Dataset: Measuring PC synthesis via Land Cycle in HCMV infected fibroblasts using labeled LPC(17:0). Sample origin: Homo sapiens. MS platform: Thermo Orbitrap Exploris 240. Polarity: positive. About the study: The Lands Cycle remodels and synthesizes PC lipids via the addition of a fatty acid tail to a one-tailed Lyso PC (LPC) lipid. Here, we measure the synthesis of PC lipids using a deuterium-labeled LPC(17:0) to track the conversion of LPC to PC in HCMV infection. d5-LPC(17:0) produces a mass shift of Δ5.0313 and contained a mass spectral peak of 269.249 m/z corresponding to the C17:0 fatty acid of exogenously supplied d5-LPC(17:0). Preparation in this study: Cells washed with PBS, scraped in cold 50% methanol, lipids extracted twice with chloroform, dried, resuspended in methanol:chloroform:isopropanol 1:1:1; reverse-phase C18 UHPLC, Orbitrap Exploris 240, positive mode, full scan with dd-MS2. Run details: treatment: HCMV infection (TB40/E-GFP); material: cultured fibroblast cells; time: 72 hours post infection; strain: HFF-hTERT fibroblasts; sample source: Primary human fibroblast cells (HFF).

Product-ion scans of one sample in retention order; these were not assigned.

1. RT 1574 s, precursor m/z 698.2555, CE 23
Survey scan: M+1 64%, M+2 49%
- 83.060:826
- 191.820:843
- 201.852:999
- 310.374:959
- 510.423:948
- 544.936:947
- 600.558:815

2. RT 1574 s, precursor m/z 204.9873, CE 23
- 63.028:106
- 88.978:191
- 89.094:116
- 202.066:161
- 204.987:999

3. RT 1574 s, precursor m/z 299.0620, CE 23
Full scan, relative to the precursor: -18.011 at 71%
- 64.901:824
- 146.925:888
- 173.180:999
- 202.088:832
- 258.038:849

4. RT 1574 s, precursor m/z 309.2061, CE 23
- 53.580:999
- 70.805:857
- 75.823:959
- 80.374:907
- 101.494:884
- 129.403:858
- 255.995:894
- 288.933:921

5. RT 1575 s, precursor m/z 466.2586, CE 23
- 65.962:930
- 121.995:980
- 127.050:935
- 140.851:876
- 255.932:999
- 352.905:990

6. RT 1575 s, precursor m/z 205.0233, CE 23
- 93.874:80
- 148.909:106
- 172.943:94
- 205.023:999

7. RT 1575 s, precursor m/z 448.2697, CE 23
- 76.969:933
- 198.843:956
- 209.004:999
- 256.052:939

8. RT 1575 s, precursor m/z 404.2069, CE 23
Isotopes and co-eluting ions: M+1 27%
- 90.977:999
- 142.155:669
- 314.353:720
- 341.668:717
- 363.960:860

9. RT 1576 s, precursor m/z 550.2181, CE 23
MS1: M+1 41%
- 72.938:857
- 120.839:999
- 267.803:768
- 316.305:915

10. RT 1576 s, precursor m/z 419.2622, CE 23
- 50.092:794
- 53.303:843
- 69.503:793
- 69.809:848
- 90.071:928
- 94.798:999
- 103.983:821
- 276.328:961

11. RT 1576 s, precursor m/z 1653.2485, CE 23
- 181.647:600
- 185.948:556
- 202.089:999
- 239.818:558
- 299.042:535
- 359.480:513
- 514.825:622
- 576.130:609
- 1261.571:690

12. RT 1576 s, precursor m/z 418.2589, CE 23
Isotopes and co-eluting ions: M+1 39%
- 52.058:932
- 59.035:808
- 60.056:837
- 138.131:867
- 210.829:889
- 295.956:999
- 333.377:886
- 380.892:928

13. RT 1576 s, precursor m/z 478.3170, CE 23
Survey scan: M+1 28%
- 73.085:809
- 120.074:882
- 122.129:921
- 163.079:999

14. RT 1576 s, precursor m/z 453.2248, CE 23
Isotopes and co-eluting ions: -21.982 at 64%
- 103.074:246
- 129.949:266
- 198.821:230
- 394.148:235
- 443.710:252
- 446.677:257
- 453.225:999

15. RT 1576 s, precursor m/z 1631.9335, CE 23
- 169.884:583
- 202.089:999
- 251.704:578
- 373.242:539
- 377.010:611
- 450.808:579
- 467.382:579
- 639.842:586
- 681.479:539
- 735.050:590
- 750.060:539
- 921.918:582
- 1281.356:571
- 1328.952:617

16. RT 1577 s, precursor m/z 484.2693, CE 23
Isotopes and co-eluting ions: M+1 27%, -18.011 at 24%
- 52.958:809
- 68.099:679
- 182.085:744
- 204.899:701
- 221.995:768
- 294.794:778
- 389.290:813
- 484.276:999

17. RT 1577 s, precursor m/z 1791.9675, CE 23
- 228.212:848
- 303.913:864
- 530.357:924
- 1449.622:999

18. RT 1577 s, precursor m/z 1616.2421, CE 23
- 202.089:999
- 304.597:565
- 541.536:629
- 603.926:623

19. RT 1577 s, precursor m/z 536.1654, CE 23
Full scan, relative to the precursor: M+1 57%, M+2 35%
- 142.980:230
- 145.979:230
- 168.838:231
- 259.812:221
- 281.052:229
- 299.062:999
- 415.038:548
- 503.103:359

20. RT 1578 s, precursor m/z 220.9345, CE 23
- 90.977:999
- 163.144:237

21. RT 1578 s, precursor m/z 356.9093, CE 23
- 53.072:745
- 73.047:881
- 91.057:853
- 209.833:627
- 261.967:593
- 270.011:627
- 287.007:999

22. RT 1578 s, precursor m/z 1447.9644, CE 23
- 176.048:969
- 211.907:875
- 282.021:943
- 424.352:927
- 505.959:863
- 523.239:999
- 761.335:950
- 1087.300:935
- 1094.749:930

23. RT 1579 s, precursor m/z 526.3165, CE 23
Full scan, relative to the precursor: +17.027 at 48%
- 59.161:793
- 76.889:865
- 79.138:739
- 88.194:791
- 93.638:805
- 97.339:956
- 112.794:808
- 156.942:776
- 454.428:999

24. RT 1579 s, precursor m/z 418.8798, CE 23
- 63.971:900
- 100.003:850
- 127.082:956
- 250.203:999

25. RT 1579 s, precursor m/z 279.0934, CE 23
- 121.944:219
- 146.842:246
- 151.094:262
- 202.066:463
- 204.175:215
- 279.094:999

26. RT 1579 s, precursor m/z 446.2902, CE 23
- 56.821:937
- 60.063:971
- 69.831:959
- 71.556:825
- 78.981:867
- 80.759:875
- 96.332:819
- 101.521:841
- 104.297:873
- 114.235:859
- 146.705:999
- 169.259:939
- 277.546:853

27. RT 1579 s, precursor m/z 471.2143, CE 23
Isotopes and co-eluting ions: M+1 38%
- 92.895:230
- 213.011:179
- 246.162:166
- 329.699:175
- 408.112:190
- 471.217:999

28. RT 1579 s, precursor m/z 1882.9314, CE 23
- 160.662:678
- 177.814:699
- 464.501:647
- 602.165:999
- 1080.943:954
- 1462.054:864

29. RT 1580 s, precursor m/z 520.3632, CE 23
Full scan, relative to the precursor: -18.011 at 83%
- 86.120:843
- 119.894:899
- 169.181:822
- 230.801:887
- 238.152:974
- 270.085:999
- 368.222:881
- 419.318:914

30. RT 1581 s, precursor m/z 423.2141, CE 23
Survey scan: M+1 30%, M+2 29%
- 88.081:58
- 89.060:51
- 126.913:48
- 158.112:59
- 377.195:58
- 423.214:999
